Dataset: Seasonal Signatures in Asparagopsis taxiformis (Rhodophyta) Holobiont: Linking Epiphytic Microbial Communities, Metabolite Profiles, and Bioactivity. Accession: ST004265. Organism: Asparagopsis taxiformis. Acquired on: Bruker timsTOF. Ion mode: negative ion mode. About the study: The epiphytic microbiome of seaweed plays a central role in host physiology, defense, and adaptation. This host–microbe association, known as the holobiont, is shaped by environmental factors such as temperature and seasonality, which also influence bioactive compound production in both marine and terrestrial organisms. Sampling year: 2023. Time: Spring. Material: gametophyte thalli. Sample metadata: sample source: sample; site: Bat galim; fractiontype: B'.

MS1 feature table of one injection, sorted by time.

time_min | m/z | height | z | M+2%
11.79 | 325.312 | 1.5e3 | - | -
11.83 | 180.927 | 2.4e3 | - | -
11.83 | 119.947 | 2.0e3 | - | -
11.83 | 188.906 | 1.4e3 | - | -
11.83 | 304.860 | 1.3e3 | - | -
11.85 | 354.861 | 2.1e3 | - | -
11.85 | 368.837 | 1.5e3 | - | -
11.87 | 246.899 | 5.0e3 | - | -
11.87 | 410.824 | 1.4e3 | - | -
11.88 | 116.973 | 2.1e3 | - | -
11.88 | 248.896 | 1.8e3 | - | -
11.90 | 352.863 | 6.0e3 | - | -
11.90 | 392.858 | 4.5e3 | - | -
11.90 | 286.892 | 4.4e3 | - | -
11.90 | 288.889 | 1.8e3 | - | -
11.94 | 118.952 | 5.7e3 | - | -
11.94 | 120.949 | 2.1e3 | - | -
11.94 | 498.821 | 1.6e3 | - | -
11.96 | 458.829 | 2.7e3 | - | -
11.99 | 145.971 | 1.6e3 | - | -
12.03 | 946.666 | 1.2e3 | - | -
12.05 | 114.935 | 2.2e3 | - | -
12.05 | 428.854 | 2.2e3 | - | -
12.07 | 310.936 | 2.8e3 | - | -
12.07 | 134.973 | 2.0e3 | - | -
12.07 | 758.754 | 1.6e3 | - | -
12.09 | 474.849 | 1.8e3 | - | -
12.09 | 362.892 | 1.5e3 | - | -
12.11 | 425.850 | 2.0e3 | - | -
12.11 | 613.802 | 1.4e3 | - | -
12.11 | 184.968 | 1.4e3 | - | -
12.13 | 632.796 | 5.6e3 | - | -
12.13 | 384.878 | 4.2e3 | - | -
12.13 | 673.768 | 3.1e3 | - | -
12.13 | 628.773 | 3.1e3 | - | -
12.13 | 482.872 | 2.4e3 | - | -
12.13 | 562.802 | 2.4e3 | - | -
12.13 | 734.737 | 2.1e3 | - | -
12.13 | 652.790 | 2.1e3 | - | -
12.13 | 534.819 | 1.9e3 | - | -
12.13 | 573.812 | 1.9e3 | - | -
12.13 | 791.743 | 1.9e3 | - | -
12.13 | 303.910 | 1.9e3 | - | -
12.13 | 361.883 | 1.8e3 | - | -
12.13 | 368.386 | 1.6e3 | - | -
12.13 | 668.769 | 1.6e3 | - | -
12.13 | 707.768 | 1.5e3 | - | -
12.13 | 295.907 | 1.3e3 | - | -
12.13 | 682.774 | 1.2e3 | - | -
12.13 | 799.731 | 1.2e3 | - | -
12.15 | 840.701 | 2.6e3 | - | -
12.15 | 771.745 | 2.5e3 | - | -
12.15 | 428.858 | 2.2e3 | - | -
12.15 | 646.788 | 1.8e3 | - | -
12.15 | 414.866 | 1.7e3 | - | -
12.15 | 176.896 | 1.4e3 | - | -
12.15 | 740.744 | 1.4e3 | - | -
12.15 | 648.771 | 1.3e3 | - | -
12.16 | 408.857 | 5.3e3 | - | -
12.16 | 375.871 | 4.7e3 | - | -
12.16 | 587.801 | 3.6e3 | 1 | -
12.16 | 620.787 | 3.2e3 | - | -
12.16 | 522.808 | 2.9e3 | - | -
12.16 | 726.750 | 2.5e3 | - | -
12.16 | 368.885 | 2.4e3 | - | -
12.16 | 381.876 | 2.4e3 | - | -
12.16 | 567.804 | 2.1e3 | - | -
12.16 | 178.963 | 1.8e3 | - | -
12.16 | 322.894 | 1.5e3 | - | -
12.16 | 852.719 | 1.4e3 | - | -
12.16 | 735.755 | 1.2e3 | - | -
12.18 | 376.908 | 3.7e3 | - | -
12.18 | 930.692 | 3.2e3 | - | -
12.18 | 416.900 | 3.1e3 | - | -
12.18 | 738.760 | 2.6e3 | - | -
12.18 | 626.792 | 2.5e3 | - | -
12.18 | 652.790 | 2.1e3 | - | -
12.18 | 593.809 | 2.0e3 | - | -
12.18 | 662.771 | 1.8e3 | - | -
12.18 | 335.901 | 1.7e3 | - | -
12.18 | 694.763 | 1.6e3 | - | -
12.20 | 665.782 | 5.2e3 | - | -
12.20 | 456.836 | 4.5e3 | - | -
12.20 | 559.817 | 4.3e3 | - | -
12.20 | 160.950 | 2.3e3 | - | -
12.20 | 746.748 | 2.3e3 | - | -
12.20 | 690.762 | 1.9e3 | - | -
12.20 | 348.389 | 1.7e3 | - | -
12.22 | 350.871 | 5.2e3 | - | -
12.22 | 640.783 | 4.2e3 | - | -
12.22 | 685.778 | 4.0e3 | - | -
12.22 | 355.874 | 3.2e3 | - | -
12.22 | 364.877 | 2.4e3 | - | -
12.22 | 679.773 | 2.2e3 | - | -
12.22 | 401.372 | 1.8e3 | - | -
12.22 | 376.890 | 1.8e3 | - | -
12.22 | 715.757 | 1.7e3 | - | -
12.22 | 774.739 | 1.4e3 | - | -
12.22 | 216.935 | 1.2e3 | - | -
12.23 | 546.826 | 5.3e3 | - | -
12.23 | 310.879 | 4.0e3 | - | -
12.23 | 693.766 | 2.6e3 | - | -
12.23 | 373.886 | 2.6e3 | - | -
12.23 | 732.757 | 1.9e3 | - | -
12.23 | 184.968 | 1.6e3 | - | -
12.23 | 520.828 | 1.6e3 | - | -
12.23 | 526.832 | 1.5e3 | - | -
12.23 | 576.807 | 1.5e3 | - | -
12.23 | 637.779 | 1.5e3 | - | -
12.23 | 844.724 | 1.2e3 | - | -
12.25 | 166.958 | 2.1e3 | - | -
12.25 | 142.997 | 2.0e3 | - | -
12.25 | 654.787 | 1.7e3 | - | -
12.25 | 634.779 | 1.3e3 | - | -
12.25 | 116.960 | 1.1e3 | - | -
12.27 | 401.872 | 3.8e3 | - | -
12.27 | 540.822 | 2.6e3 | - | -
12.27 | 331.895 | 1.8e3 | - | -
12.27 | 478.832 | 1.7e3 | - | -
12.27 | 523.823 | 1.6e3 | - | -
12.27 | 779.732 | 1.5e3 | - | -
12.29 | 555.810 | 1.2e3 | - | -
12.30 | 162.961 | 4.5e3 | - | -
12.30 | 117.929 | 4.2e3 | - | -
12.30 | 402.871 | 1.7e3 | - | -
12.30 | 629.790 | 1.4e3 | - | -
12.32 | 417.862 | 4.4e3 | - | -
12.32 | 140.979 | 4.1e3 | - | -
12.32 | 311.894 | 1.4e3 | - | -
12.32 | 340.901 | 1.4e3 | - | -
12.34 | 434.856 | 4.1e3 | - | -
12.34 | 270.943 | 2.8e3 | - | -
12.34 | 641.780 | 1.9e3 | - | -
12.34 | 564.794 | 1.9e3 | - | -
12.34 | 396.863 | 1.6e3 | - | -
12.34 | 609.791 | 1.6e3 | - | -
12.35 | 596.787 | 1.6e3 | - | -
12.35 | 670.759 | 1.6e3 | - | -
12.37 | 246.943 | 2.3e3 | - | -
12.37 | 204.971 | 2.3e3 | - | -
12.37 | 348.889 | 1.6e3 | - | -
12.37 | 295.907 | 1.3e3 | - | -
12.39 | 397.861 | 1.9e3 | - | -
12.41 | 556.801 | 1.7e3 | - | -
12.41 | 638.773 | 1.4e3 | - | -
12.42 | 470.841 | 2.2e3 | - | -
12.42 | 272.884 | 2.1e3 | - | -
12.42 | 328.889 | 1.8e3 | - | -
12.42 | 244.875 | 1.6e3 | - | -
12.42 | 376.867 | 1.3e3 | - | -
12.44 | 370.874 | 2.2e3 | - | -
12.46 | 195.907 | 2.1e3 | - | -
12.46 | 154.948 | 1.8e3 | - | -
12.47 | 718.314 | 1.1e3 | - | -
12.49 | 436.843 | 2.3e3 | - | -
12.49 | 372.866 | 1.4e3 | - | -
12.49 | 479.825 | 1.2e3 | - | -
12.51 | 476.837 | 1.6e3 | - | -
12.51 | 446.840 | 1.4e3 | - | -
12.51 | 606.784 | 1.0e3 | - | -
12.58 | 402.867 | 1.3e3 | - | -
12.61 | 450.839 | 1.9e3 | - | -
12.61 | 500.816 | 1.5e3 | - | -
12.65 | 264.909 | 2.6e3 | - | -
12.68 | 160.950 | 1.2e3 | - | -
12.70 | 330.881 | 1.6e3 | - | -
12.70 | 291.897 | 1.6e3 | - | -
12.75 | 344.879 | 1.6e3 | - | -
12.75 | 227.202 | 1.3e3 | - | -
12.78 | 224.917 | 2.4e3 | - | -
12.82 | 452.817 | 1.4e3 | - | -
12.82 | 304.902 | 1.3e3 | - | -
12.82 | 311.894 | 1.1e3 | - | -
12.87 | 291.897 | 1.4e3 | - | -
12.89 | 176.936 | 1.0e3 | - | -
12.94 | 158.945 | 1.4e3 | - | -
12.94 | 227.202 | 1.3e3 | - | -
12.95 | 456.836 | 1.1e3 | - | -
12.97 | 172.958 | 1.4e3 | - | -
13.31 | 217.004 | 3.1e3 | - | -
13.31 | 346.848 | 1.3e3 | - | -
13.40 | 141.017 | 4.8e3 | - | -
13.45 | 195.907 | 1.2e3 | - | -
13.47 | 222.916 | 4.5e3 | - | -
13.52 | 306.898 | 1.8e3 | - | -
13.52 | 425.845 | 1.6e3 | - | -
13.52 | 436.843 | 1.4e3 | - | -
13.52 | 246.931 | 1.4e3 | - | -
13.54 | 394.852 | 4.7e3 | - | -
13.54 | 500.817 | 2.5e3 | - | -
13.54 | 311.893 | 1.9e3 | - | -
13.56 | 344.879 | 2.1e3 | - | -
13.56 | 262.908 | 1.6e3 | - | -
13.59 | 328.881 | 4.9e3 | - | -
13.59 | 291.897 | 2.3e3 | - | -
13.59 | 417.858 | 2.1e3 | - | -
13.59 | 458.829 | 1.5e3 | - | -
13.59 | 606.780 | 1.3e3 | - | -
13.59 | 401.872 | 1.2e3 | - | -
13.61 | 288.888 | 2.8e3 | - | -
